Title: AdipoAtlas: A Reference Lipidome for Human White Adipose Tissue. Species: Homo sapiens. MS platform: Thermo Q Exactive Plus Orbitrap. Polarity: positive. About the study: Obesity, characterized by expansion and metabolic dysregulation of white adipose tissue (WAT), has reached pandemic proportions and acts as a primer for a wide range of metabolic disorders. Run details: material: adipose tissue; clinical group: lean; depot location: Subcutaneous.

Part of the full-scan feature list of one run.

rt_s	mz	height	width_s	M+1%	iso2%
1650	288.922	2.2e6	21	6	-
1650	189.097	1.8e6	6	9	13
1650	170.066	1.7e6	6	12	18
1650	164.921	7.0e5	8	-	-
1650	356.909	6.8e5	29	-	-
1650	147.050	5.5e5	8	16	15
1650	102.092	3.2e6	9	-	-
1650	220.935	1.6e6	8	7	-
1650	194.118	6.1e5	14	-	-
1650	113.108	5.4e5	10	-	-
1651	123.965	2.1e6	3	-	-
1651	418.880	9.0e5	4	-	-
1652	350.892	1.4e6	7	8	-
1652	214.095	1.3e6	16	-	-
1652	152.947	1.0e6	15	-	-
1652	480.850	7.4e5	5	-	-
1653	143.997	1.8e6	3	-	-
1654	214.084	1.7e6	12	-	-
1654	412.863	9.6e5	8	-	-
1655	204.054	2.1e6	9	-	-
1655	246.101	1.3e6	2	-	-
1655	223.085	1.2e6	8	11	-
1655	316.002	7.5e5	9	-	-
1655	129.979	5.2e5	11	-	-
1655	342.962	5.1e5	7	-	-
1655	183.044	5.9e5	6	-	-
1655	542.821	5.6e5	9	-	-
1656	131.962	2.7e6	4	-	-
1656	282.905	1.3e6	12	-	-
1656	292.986	8.1e5	10	-	-
1656	300.915	6.6e5	10	-	-
1656	163.028	4.5e6	9	-	-
1656	274.975	1.2e6	9	9	-
1656	474.833	8.9e5	9	-	-
1656	344.875	8.0e5	9	-	-
1657	232.928	1.0e6	9	-	-
1657	114.092	1.0e6	23	-	-
1657	246.101	7.7e5	4	-	-
1657	273.955	7.3e5	10	-	-
1657	227.070	6.4e5	10	-	-
1657	404.933	5.0e5	9	-	-
1658	255.944	1.6e6	9	-	-
1658	140.997	5.1e5	9	-	-
1658	143.997	2.8e6	8	-	-
1658	118.065	2.1e6	116	-	-
1658	214.917	2.0e6	10	-	-
1658	362.886	6.7e5	10	-	-
1658	235.913	6.4e5	18	-	-
1659	165.016	1.7e6	15	5	44
1659	244.879	1.3e6	15	-	-
1659	224.128	1.8e6	17	13	-
1660	242.881	1.5e6	14	-	-
1660	266.961	9.0e5	8	-	-
1660	268.960	7.9e5	8	-	-
1660	185.023	5.8e5	11	-	-
1660	385.902	5.8e5	8	-	-
1661	122.987	5.2e5	10	-	-
1661	145.979	3.4e6	19	-	-
1661	224.914	1.5e6	10	-	-
1661	147.977	1.5e6	21	-	-
1661	226.913	1.4e6	6	-	-
1661	190.979	1.2e6	11	-	-
1661	194.975	5.2e5	10	-	-
1662	102.092	3.0e6	21	-	-
1662	144.979	2.5e6	5	-	-
1662	192.976	8.4e5	9	-	-
1662	233.915	7.5e5	15	-	-
1662	145.215	5.9e5	19	-	-
1662	252.909	1.9e6	13	7	104
1662	149.953	1.7e6	7	-	-
1662	122.970	6.9e5	16	-	-
1662	144.749	6.2e5	21	-	-
1663	131.962	4.4e6	10	3	46
1663	151.950	1.1e6	10	-	-
1663	153.948	7.2e5	12	-	-
1664	151.035	5.1e5	96	-	-
1665	141.000	3.9e6	6	-	-
1665	143.997	1.4e6	11	18	-
1665	214.085	1.0e6	15	-	-
1665	232.119	6.9e5	4	-	-
1666	226.913	1.2e6	7	-	-
1667	133.960	1.6e6	12	-	-
1667	214.085	9.3e5	9	-	-
1667	278.911	5.1e5	20	-	-
1668	148.953	8.9e5	24	-	-
1669	146.983	1.2e6	9	18	-
1669	101.080	7.0e5	51	-	-
1670	144.979	2.2e6	3	-	-
1670	141.000	2.9e6	5	-	-
1672	214.095	8.5e5	12	-	-
1672	144.985	1.9e6	5	15	-
1672	186.044	9.2e5	9	-	-
1672	189.980	8.8e5	24	-	-
1674	214.084	8.6e5	7	-	-
1677	146.983	8.4e5	6	-	-
1678	214.084	7.1e5	13	-	-
1678	141.000	2.9e6	7	-	-
1679	146.983	6.8e5	7	-	-
1679	114.092	8.3e5	3	-	-
1682	118.065	2.3e6	8	-	-
1682	212.074	1.5e6	158	-	-
1683	133.960	6.9e5	12	-	-
1683	100.076	5.8e6	6	-	-
1683	102.092	2.1e6	5	7	-
1685	141.000	2.5e6	5	-	-
1685	114.092	7.6e5	6	-	-
1686	118.065	2.1e6	4	-	-
1686	214.084	7.4e5	8	-	-
1687	164.013	1.9e6	3	-	-
1688	145.985	4.9e6	10	-	-
1689	100.076	5.5e6	3	9	-
1689	164.013	1.6e6	5	-	-
1689	131.962	9.0e5	3	-	-
1689	164.921	5.1e5	11	-	-
1690	141.000	2.8e6	12	-	-
1690	118.065	2.3e6	6	-	-
1692	102.092	2.1e6	13	-	-
1692	131.962	8.1e5	2	-	-
1693	164.013	1.3e6	4	-	-
1695	118.065	2.2e6	5	-	-
1695	214.084	7.3e5	11	-	-
1695	131.962	8.4e5	10	-	-
1697	144.979	6.5e5	8	-	-
1698	100.076	5.7e6	3	9	1
1698	164.013	1.1e6	3	-	-
1698	147.984	1.7e6	14	4	-
1698	214.095	6.7e5	33	-	-
1699	100.076	5.6e6	4	9	1
1700	145.986	3.2e6	4	-	-
1701	125.986	2.1e6	18	-	-
1701	105.954	3.9e6	3	-	-
1701	118.065	2.1e6	3	-	-
1703	164.013	9.1e5	10	-	-
1704	100.076	5.4e6	3	-	-
1704	167.013	1.4e6	9	-	-
1704	121.966	4.4e6	11	-	-
1704	123.965	1.8e6	31	-	-
1705	214.084	5.9e5	7	-	-
1707	167.013	9.1e5	3	-	-
1708	118.065	2.0e6	21	-	-
1708	214.084	6.0e5	10	-	-
1709	100.076	5.3e6	4	-	-
1709	147.984	1.0e6	4	-	-
1710	210.058	7.0e5	39	-	-
1711	101.080	5.2e5	4	-	-
1711	164.921	6.5e5	41	-	-
1713	171.149	5.3e5	17	-	-
1715	141.000	2.7e6	21	-	-
1715	105.954	2.6e6	5	-	-
1715	214.084	6.4e5	8	-	-
1715	101.080	5.6e5	8	-	-
1717	147.984	9.2e5	6	-	-
1718	100.076	5.4e6	4	-	-
1721	105.954	2.2e6	2	-	-
1721	214.084	5.7e5	6	-	-
1723	102.092	1.9e6	24	-	-
1723	214.084	7.5e5	8	-	-
1724	171.149	5.2e5	13	-	-
1724	105.954	2.0e6	6	-	-
1725	118.065	2.1e6	6	-	-
1725	210.058	7.2e5	37	-	-
1726	103.956	4.4e6	10	-	-
1726	125.986	1.8e6	45	-	-
1730	105.954	1.9e6	2	-	-
1731	167.013	1.3e6	13	-	-
1732	100.076	5.1e6	4	10	-
1732	105.954	1.8e6	6	-	-
1733	214.084	6.7e5	8	-	-
1734	100.076	5.7e6	8	-	-
1734	102.092	2.2e6	82	-	-
1735	103.956	3.5e6	5	-	-
1737	167.013	8.6e5	3	-	-
1738	105.954	1.6e6	3	-	-
1740	214.084	6.3e5	5	-	-
1741	103.956	3.3e6	4	-	-
1742	141.000	2.4e6	5	-	-
1742	118.065	2.1e6	3	-	-
1742	214.085	5.5e5	7	-	-
1743	149.023	5.6e5	40	-	-
1743	118.065	2.1e6	4	-	-
1744	105.954	1.4e6	5	-	-
1746	100.076	5.5e6	3	-	-
1748	118.065	2.0e6	9	-	-
1748	214.084	6.5e5	10	-	-
1748	100.076	5.6e6	7	-	-
1748	114.092	8.6e5	66	-	-
1751	171.149	5.5e5	10	-	-
1752	103.956	3.1e6	6	-	-
1752	105.954	1.3e6	7	-	-
1752	214.095	6.6e5	30	11	-
1752	141.000	2.4e6	12	-	-
1752	215.089	6.5e5	23	-	-
1754	100.076	5.8e6	2	-	-
1755	100.076	5.6e6	3	8	-
1755	114.092	7.9e5	10	-	-
1755	214.084	5.5e5	7	-	-
1755	214.095	6.3e5	4	-	-
1756	103.956	2.7e6	3	-	-
1756	123.965	7.3e5	8	-	-
1758	105.954	1.2e6	7	-	-
